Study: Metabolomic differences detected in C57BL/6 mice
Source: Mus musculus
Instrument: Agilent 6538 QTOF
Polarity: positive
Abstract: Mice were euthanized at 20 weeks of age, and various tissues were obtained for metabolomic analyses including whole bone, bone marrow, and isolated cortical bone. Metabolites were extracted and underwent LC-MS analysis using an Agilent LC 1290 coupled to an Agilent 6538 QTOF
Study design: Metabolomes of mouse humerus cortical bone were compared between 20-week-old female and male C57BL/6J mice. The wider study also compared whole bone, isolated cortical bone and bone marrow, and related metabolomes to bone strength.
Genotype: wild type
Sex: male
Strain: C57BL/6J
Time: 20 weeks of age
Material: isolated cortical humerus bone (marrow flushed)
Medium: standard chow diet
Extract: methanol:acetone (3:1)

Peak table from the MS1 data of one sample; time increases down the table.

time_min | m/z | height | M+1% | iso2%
20.37 | 121.964 | 1.4e3 | - | -
20.40 | 220.932 | 1.5e3 | - | -
20.40 | 146.077 | 1.4e3 | - | -
20.42 | 125.087 | 2.8e3 | - | -
20.42 | 168.951 | 2.4e3 | - | -
20.42 | 353.256 | 2.1e3 | - | -
20.46 | 100.928 | 7.6e3 | - | -
20.46 | 231.905 | 1.9e3 | - | -
20.46 | 381.291 | 1.5e3 | - | -
20.49 | 126.961 | 1.8e3 | - | -
20.51 | 138.097 | 1.8e3 | - | -
20.53 | 173.076 | 1.5e3 | - | -
20.53 | 112.046 | 1.4e3 | - | -
20.55 | 138.101 | 2.4e3 | - | -
20.55 | 111.943 | 1.8e3 | - | -
20.60 | 125.984 | 1.9e3 | - | -
20.60 | 240.958 | 1.5e3 | - | -
20.62 | 108.957 | 4.2e3 | - | -
20.71 | 158.976 | 2.9e3 | - | -
20.74 | 172.861 | 1.4e3 | - | -
20.80 | 120.964 | 6.2e3 | - | -
20.80 | 193.991 | 2.1e3 | - | -
20.80 | 305.239 | 1.6e3 | - | -
20.83 | 111.940 | 2.1e3 | - | -
20.85 | 126.965 | 2.2e3 | - | -
20.85 | 134.940 | 2.2e3 | - | -
20.85 | 178.024 | 1.3e3 | - | -
20.85 | 121.968 | 1.3e3 | - | -
20.87 | 110.056 | 1.5e3 | - | -
20.89 | 120.968 | 5.5e3 | - | -
20.92 | 114.955 | 3.9e3 | - | -
20.92 | 297.164 | 1.9e3 | - | -
20.94 | 130.922 | 4.0e3 | - | -
20.96 | 168.951 | 2.3e3 | - | -
20.96 | 215.083 | 1.3e3 | - | -
20.99 | 145.925 | 1.8e3 | - | -
20.99 | 240.953 | 1.7e3 | - | -
21.01 | 141.957 | 5.8e3 | - | -
21.01 | 117.931 | 4.0e3 | - | -
21.01 | 116.928 | 3.9e3 | - | -
21.01 | 239.234 | 1.7e3 | - | -
21.03 | 217.954 | 1.4e3 | - | -
21.05 | 158.976 | 3.0e3 | - | -
21.05 | 220.932 | 1.7e3 | - | -
21.08 | 176.926 | 5.1e3 | - | -
21.08 | 138.097 | 2.0e3 | - | -
21.08 | 153.000 | 1.3e3 | - | -
21.10 | 146.077 | 1.4e3 | - | -
21.10 | 279.223 | 1.3e3 | - | -
21.12 | 110.056 | 1.4e3 | - | -
21.12 | 150.912 | 1.4e3 | - | -
21.14 | 369.345 | 1.2e3 | - | -
21.19 | 114.951 | 3.4e3 | - | -
21.19 | 160.982 | 2.0e3 | - | -
21.19 | 149.042 | 2.0e3 | - | -
21.24 | 425.210 | 1.7e3 | - | -
21.24 | 193.991 | 1.7e3 | - | -
21.24 | 153.000 | 1.7e3 | - | -
21.24 | 381.291 | 1.5e3 | - | -
21.26 | 217.103 | 4.3e3 | 14 | -
21.26 | 105.068 | 1.4e3 | - | -
21.28 | 214.910 | 2.2e3 | - | -
21.28 | 137.962 | 2.0e3 | - | -
21.30 | 257.242 | 4.2e3 | 26 | -
21.33 | 413.261 | 3.6e3 | - | -
21.33 | 353.263 | 3.4e3 | - | -
21.33 | 319.219 | 1.3e3 | - | -
21.37 | 285.276 | 3.6e3 | - | -
21.42 | 138.101 | 3.7e3 | - | -
21.44 | 248.893 | 1.7e3 | - | -
21.44 | 250.174 | 1.6e3 | - | -
21.46 | 217.103 | 5.0e3 | - | -
21.55 | 137.106 | 2.1e3 | - | -
21.55 | 267.113 | 1.8e3 | - | -
21.55 | 109.099 | 1.5e3 | - | -
21.58 | 110.941 | 1.5e3 | - | -
21.62 | 102.951 | 1.7e3 | - | -
21.64 | 285.276 | 2.0e3 | - | -
21.67 | 100.953 | 7.7e3 | - | -
21.67 | 123.962 | 1.3e3 | - | -
21.76 | 126.961 | 2.2e3 | - | -
21.76 | 139.104 | 1.4e3 | - | -
21.78 | 215.119 | 1.8e3 | - | -
21.80 | 111.940 | 2.2e3 | - | -
21.83 | 289.119 | 1.6e3 | - | -
21.85 | 148.110 | 2.1e3 | - | -
21.92 | 259.114 | 1.4e3 | - | -
21.94 | 172.089 | 1.4e3 | - | -
21.94 | 259.108 | 1.3e3 | - | -
21.98 | 215.119 | 1.6e3 | - | -
21.98 | 623.742 | 1.4e3 | - | -
21.98 | 368.811 | 1.2e3 | - | -
22.01 | 283.833 | 1.6e3 | - | -
22.01 | 536.769 | 1.4e3 | - | -
22.03 | 164.925 | 7.7e3 | - | -
22.03 | 563.787 | 2.6e3 | - | -
22.03 | 334.879 | 2.1e3 | - | -
22.03 | 675.778 | 1.9e3 | - | -
22.03 | 223.878 | 1.9e3 | - | -
22.03 | 733.737 | 1.5e3 | - | -
22.03 | 760.755 | 1.5e3 | - | -
22.05 | 277.917 | 6.2e3 | - | -
22.05 | 250.900 | 4.6e3 | - | -
22.05 | 420.853 | 4.5e3 | - | -
22.05 | 362.890 | 3.7e3 | - | -
22.05 | 650.763 | 1.8e3 | - | -
22.05 | 395.830 | 1.8e3 | - | -
22.05 | 621.746 | 1.7e3 | - | -
22.05 | 706.718 | 1.3e3 | - | -
22.08 | 362.897 | 4.6e3 | - | -
22.08 | 590.801 | 3.9e3 | - | -
22.08 | 505.829 | 3.9e3 | - | -
22.08 | 447.872 | 2.5e3 | - | -
22.08 | 532.844 | 2.3e3 | - | -
22.08 | 422.846 | 1.7e3 | - | -
22.08 | 269.860 | 1.7e3 | - | -
22.08 | 735.736 | 1.6e3 | - | -
22.08 | 617.824 | 1.5e3 | - | -
22.08 | 592.806 | 1.5e3 | - | -
22.08 | 565.779 | 1.4e3 | - | -
22.08 | 793.689 | 1.3e3 | - | -
22.10 | 335.872 | 6.2e3 | - | -
22.10 | 165.922 | 2.7e3 | - | -
22.10 | 393.833 | 2.4e3 | - | -
22.10 | 310.855 | 2.4e3 | - | -
22.10 | 252.893 | 1.5e3 | - | -
22.10 | 451.788 | 1.3e3 | - | -
22.12 | 192.941 | 5.6e3 | - | -
22.12 | 308.853 | 3.9e3 | - | -
22.12 | 151.117 | 2.6e3 | - | -
22.12 | 478.807 | 2.2e3 | - | -
22.12 | 337.870 | 1.9e3 | - | -
22.12 | 225.875 | 1.3e3 | - | -
22.14 | 345.902 | 1.7e3 | - | -
22.17 | 153.116 | 3.0e3 | - | -
22.17 | 158.066 | 2.2e3 | - | -
22.17 | 318.884 | 2.1e3 | - | -
22.17 | 110.056 | 1.9e3 | - | -
22.17 | 281.839 | 1.4e3 | - | -
22.17 | 471.847 | 1.3e3 | - | -
22.19 | 192.155 | 7.4e3 | 16 | -
22.19 | 175.118 | 2.7e3 | - | -
22.19 | 386.873 | 1.9e3 | - | -
22.19 | 140.103 | 1.4e3 | - | -
22.21 | 174.143 | 3.8e3 | - | -
22.21 | 260.925 | 1.8e3 | - | -
22.21 | 328.910 | 1.4e3 | - | -
22.21 | 146.077 | 1.3e3 | - | -
22.23 | 169.983 | 1.5e3 | - | -
22.26 | 338.337 | 2.0e3 | - | -
22.26 | 189.134 | 1.6e3 | - | -
22.26 | 301.895 | 1.4e3 | - | -
22.26 | 291.116 | 1.4e3 | - | -
22.28 | 161.101 | 3.2e3 | - | -
22.28 | 590.826 | 1.7e3 | - | -
22.28 | 132.099 | 1.4e3 | - | -
22.28 | 233.072 | 1.3e3 | - | -
22.30 | 151.121 | 3.1e3 | - | -
22.30 | 438.187 | 2.8e3 | - | -
22.30 | 172.089 | 1.6e3 | - | -
22.30 | 359.236 | 1.3e3 | - | -
22.33 | 437.190 | 1.0e4 | - | -
22.33 | 175.952 | 2.4e3 | - | -
22.33 | 231.053 | 1.9e3 | - | -
22.33 | 282.277 | 1.9e3 | - | -
22.33 | 180.147 | 1.5e3 | - | -
22.33 | 156.135 | 1.5e3 | - | -
22.33 | 750.392 | 1.3e3 | - | -
22.35 | 233.906 | 2.4e3 | - | -
22.35 | 726.802 | 1.7e3 | - | -
22.37 | 184.883 | 8.3e3 | 19 | -
22.37 | 282.271 | 2.5e3 | - | -
22.37 | 464.885 | 1.6e3 | - | -
22.37 | 399.305 | 1.5e3 | - | -
22.37 | 355.272 | 1.3e3 | - | -
22.39 | 289.119 | 3.9e3 | - | -
22.39 | 295.147 | 3.2e3 | - | -
22.39 | 551.624 | 2.4e3 | - | -
22.39 | 625.863 | 1.9e3 | - | -
22.39 | 260.942 | 1.5e3 | - | -
22.42 | 213.139 | 2.5e3 | - | -
22.42 | 641.825 | 2.3e3 | - | -
22.42 | 379.913 | 2.2e3 | - | -
22.42 | 128.952 | 1.6e3 | - | -
22.42 | 199.125 | 1.5e3 | - | -
22.42 | 190.918 | 1.3e3 | - | -
22.44 | 447.894 | 3.4e3 | - | -
22.44 | 598.833 | 2.0e3 | - | -
22.44 | 548.818 | 1.4e3 | - | -
22.44 | 523.597 | 1.4e3 | - | -
22.44 | 767.773 | 1.3e3 | - | -
22.46 | 198.125 | 4.4e3 | - | -
22.46 | 285.329 | 4.0e3 | - | -
22.46 | 505.852 | 2.4e3 | - | -
22.46 | 311.923 | 2.4e3 | - | -
22.46 | 332.325 | 2.3e3 | - | -
22.46 | 273.160 | 1.8e3 | - | -
22.46 | 306.158 | 1.3e3 | - | -
22.48 | 215.119 | 2.8e3 | - | -
22.48 | 369.880 | 2.6e3 | - | -
22.48 | 421.896 | 2.3e3 | - | -
22.51 | 420.875 | 5.6e3 | - | -
22.51 | 550.620 | 5.2e3 | - | -
22.51 | 162.996 | 3.8e3 | - | -
22.51 | 259.108 | 3.0e3 | - | -
22.51 | 437.867 | 2.9e3 | - | -
22.51 | 522.586 | 2.6e3 | - | -
22.51 | 369.252 | 1.9e3 | - | -
22.51 | 430.382 | 1.8e3 | - | -
22.51 | 341.260 | 1.3e3 | - | -
22.51 | 930.765 | 1.3e3 | - | -
22.51 | 270.311 | 1.3e3 | - | -
22.53 | 206.890 | 2.5e3 | - | -
22.53 | 651.864 | 2.4e3 | - | -
22.55 | 161.013 | 2.4e3 | - | -
22.55 | 282.277 | 1.8e3 | - | -
22.55 | 163.130 | 1.7e3 | - | -
22.55 | 532.869 | 1.5e3 | - | -
22.55 | 668.853 | 1.5e3 | - | -
22.55 | 111.088 | 1.4e3 | - | -
22.57 | 489.882 | 2.5e3 | - | -
22.57 | 410.847 | 2.1e3 | - | -
22.57 | 494.558 | 1.6e3 | - | -
22.57 | 658.817 | 1.3e3 | - | -
22.57 | 940.796 | 1.3e3 | - | -
22.57 | 974.787 | 1.3e3 | - | -
22.60 | 573.840 | 3.1e3 | - | -
22.60 | 557.874 | 2.5e3 | - | -
22.60 | 845.789 | 2.3e3 | - | -
22.60 | 310.303 | 1.5e3 | - | -
22.60 | 342.862 | 1.5e3 | - | -
22.60 | 198.993 | 1.3e3 | - | -
22.60 | 333.144 | 1.3e3 | - | -
22.60 | 631.802 | 1.3e3 | - | -
22.60 | 996.714 | 1.2e3 | - | -
22.62 | 133.956 | 2.5e3 | - | -
22.62 | 709.819 | 2.3e3 | - | -
22.62 | 169.168 | 2.0e3 | - | -
22.62 | 208.886 | 1.8e3 | - | -
22.62 | 736.840 | 1.6e3 | - | -
22.62 | 699.783 | 1.5e3 | - | -
22.62 | 507.324 | 1.3e3 | - | -
22.64 | 162.992 | 3.5e3 | - | -
22.64 | 104.958 | 3.3e3 | - | -
22.64 | 515.882 | 3.1e3 | - | -
22.64 | 354.892 | 2.3e3 | - | -
22.64 | 291.116 | 1.6e3 | - | -
22.64 | 480.834 | 1.3e3 | - | -
22.67 | 666.831 | 2.4e3 | 31 | -
22.67 | 641.833 | 2.2e3 | - | -
22.67 | 295.087 | 2.1e3 | - | -
22.67 | 761.829 | 2.0e3 | - | -
22.67 | 438.194 | 1.8e3 | - | -
22.67 | 453.157 | 1.7e3 | - | -
22.67 | 830.806 | 1.6e3 | - | -
22.67 | 862.783 | 1.4e3 | - | -
22.67 | 1007.768 | 1.4e3 | - | -
22.69 | 447.901 | 5.0e3 | - | -
22.69 | 252.871 | 1.7e3 | - | -
22.71 | 625.854 | 3.1e3 | - | -
22.71 | 651.855 | 2.7e3 | - | -
22.71 | 530.847 | 2.3e3 | - | -
22.71 | 474.934 | 1.8e3 | - | -
22.71 | 844.783 | 1.8e3 | - | -
22.71 | 464.900 | 1.4e3 | - | -
22.71 | 355.272 | 1.3e3 | - | -
22.71 | 548.818 | 1.3e3 | - | -
22.71 | 1022.724 | 1.3e3 | - | -
22.73 | 709.810 | 3.1e3 | - | -
22.73 | 379.913 | 2.9e3 | - | -
22.73 | 295.147 | 2.8e3 | - | -
22.73 | 872.809 | 1.8e3 | - | -
22.73 | 887.780 | 1.6e3 | - | -
22.73 | 168.151 | 1.4e3 | - | -
22.73 | 939.786 | 1.3e3 | - | -
22.76 | 583.873 | 3.2e3 | - | -
22.76 | 368.417 | 2.8e3 | - | -
22.76 | 777.799 | 2.4e3 | - | -
22.76 | 752.785 | 1.8e3 | - | -
22.76 | 149.110 | 1.4e3 | - | -
22.76 | 165.009 | 1.4e3 | - | -
22.78 | 447.894 | 3.7e3 | - | -
22.78 | 530.855 | 2.5e3 | - | -
22.78 | 462.870 | 2.0e3 | - | -
22.78 | 546.823 | 1.9e3 | - | -
22.78 | 776.790 | 1.7e3 | - | -
22.78 | 333.150 | 1.4e3 | - | -
22.78 | 1058.780 | 1.3e3 | - | -
22.80 | 104.104 | 9.8e3 | - | -
22.80 | 284.907 | 3.0e3 | - | -
22.80 | 693.843 | 2.5e3 | - | -
22.80 | 269.991 | 1.8e3 | - | -
22.80 | 412.844 | 1.5e3 | - | -
22.80 | 298.340 | 1.4e3 | - | -
22.80 | 173.076 | 1.4e3 | - | -
22.80 | 871.802 | 1.3e3 | - | -
22.82 | 505.852 | 1.8e3 | - | -
22.82 | 981.764 | 1.8e3 | 62 | -
22.82 | 1049.751 | 1.5e3 | - | -
22.85 | 336.925 | 7.7e3 | - | -
22.85 | 913.776 | 2.4e3 | - | -
22.85 | 682.794 | 2.3e3 | - | -
22.85 | 750.783 | 2.0e3 | - | -
22.85 | 303.135 | 1.9e3 | - | -
22.85 | 708.800 | 1.7e3 | - | -
22.85 | 282.277 | 1.5e3 | - | -
22.85 | 326.373 | 1.5e3 | - | -
22.85 | 1116.734 | 1.2e3 | - | -
22.87 | 540.878 | 8.5e3 | - | -
22.87 | 855.819 | 2.9e3 | - | -
22.87 | 886.759 | 2.5e3 | - | -
22.87 | 394.883 | 2.0e3 | - | -
22.87 | 641.833 | 2.0e3 | - | -
22.87 | 333.156 | 1.4e3 | - | -
22.87 | 928.739 | 1.4e3 | - | -
22.87 | 177.010 | 1.3e3 | - | -
22.89 | 404.905 | 6.6e3 | - | -
22.89 | 422.875 | 3.8e3 | - | -
22.89 | 478.838 | 1.8e3 | - | -
22.89 | 684.795 | 1.6e3 | - | -
22.92 | 298.965 | 2.2e3 | - | -
22.92 | 980.757 | 1.9e3 | - | -
22.94 | 614.810 | 2.1e3 | - | -
22.94 | 505.860 | 1.5e3 | - | -
22.94 | 329.188 | 1.5e3 | - | -
22.94 | 965.785 | 1.5e3 | - | -
22.94 | 413.261 | 1.3e3 | - | -
22.96 | 349.176 | 2.6e3 | - | -
22.96 | 897.799 | 1.8e3 | - | -
22.96 | 369.419 | 1.3e3 | - | -
22.96 | 1314.727 | 1.2e3 | - | -
22.98 | 598.842 | 4.2e3 | - | -
22.98 | 354.886 | 2.8e3 | - | -
22.98 | 462.862 | 2.1e3 | - | -
22.98 | 718.845 | 2.1e3 | - | -
22.98 | 802.797 | 2.0e3 | - | -
22.98 | 311.923 | 1.8e3 | - | -
23.01 | 777.799 | 2.3e3 | - | -
23.01 | 282.271 | 2.0e3 | - | -
23.01 | 954.744 | 1.9e3 | - | -
23.01 | 412.844 | 1.6e3 | - | -
23.01 | 269.985 | 1.5e3 | - | -
23.01 | 888.762 | 1.4e3 | - | -
23.03 | 116.102 | 2.9e3 | - | -
23.03 | 641.825 | 1.8e3 | - | -
23.03 | 532.885 | 1.4e3 | - | -
23.03 | 399.305 | 1.4e3 | - | -
23.03 | 596.886 | 1.3e3 | - | -
23.03 | 771.845 | 1.3e3 | - | -
23.05 | 449.352 | 1.4e3 | - | -
23.07 | 120.983 | 6.5e3 | - | -
23.07 | 522.586 | 2.2e3 | - | -
23.07 | 163.130 | 2.0e3 | - | -
23.07 | 410.847 | 1.9e3 | - | -
23.07 | 1185.722 | 1.3e3 | - | -
23.10 | 218.915 | 8.3e3 | - | -
23.10 | 556.856 | 6.7e3 | - | -
23.10 | 162.996 | 4.3e3 | - | -
23.10 | 626.838 | 2.5e3 | - | -
23.10 | 291.110 | 1.5e3 | - | -
23.10 | 303.141 | 1.4e3 | - | -
23.10 | 165.135 | 1.4e3 | - | -
23.12 | 734.812 | 2.0e3 | - | -
23.12 | 682.803 | 1.8e3 | - | -
23.12 | 252.965 | 1.7e3 | - | -
23.12 | 888.752 | 1.4e3 | - | -
23.12 | 189.010 | 1.4e3 | - | -
23.12 | 567.891 | 1.4e3 | - | -
23.12 | 300.983 | 1.3e3 | - | -
23.14 | 420.882 | 8.4e3 | - | -
23.14 | 786.826 | 2.2e3 | - | -
23.14 | 1048.746 | 1.5e3 | - | -
23.17 | 404.912 | 7.2e3 | - | -
23.17 | 231.058 | 1.9e3 | - | -
23.17 | 363.925 | 1.8e3 | - | -
23.17 | 111.088 | 1.7e3 | - | -
23.17 | 1117.735 | 1.5e3 | - | -
23.17 | 736.849 | 1.4e3 | - | -
23.17 | 168.151 | 1.4e3 | - | -
23.19 | 719.843 | 3.0e3 | - | -
23.19 | 818.770 | 2.6e3 | - | -
23.19 | 750.783 | 2.5e3 | - | -
23.19 | 709.819 | 2.1e3 | - | -
23.19 | 1086.815 | 1.3e3 | - | -
23.21 | 176.141 | 4.5e3 | - | -
23.21 | 343.216 | 1.3e3 | - | -
23.23 | 870.785 | 2.7e3 | - | -
23.23 | 854.815 | 2.7e3 | - | -
23.23 | 163.125 | 2.2e3 | - | -
23.23 | 991.791 | 2.0e3 | - | -
23.26 | 217.097 | 9.5e3 | - | -
23.26 | 472.898 | 7.1e3 | - | -
23.26 | 447.901 | 3.1e3 | - | -
23.26 | 268.257 | 2.4e3 | - | -
23.26 | 761.829 | 2.4e3 | - | -
23.26 | 410.854 | 2.2e3 | - | -
23.26 | 240.230 | 1.7e3 | - | -
23.26 | 609.871 | 1.4e3 | - | -
23.26 | 121.964 | 1.3e3 | - | -
23.28 | 106.955 | 2.4e3 | - | -
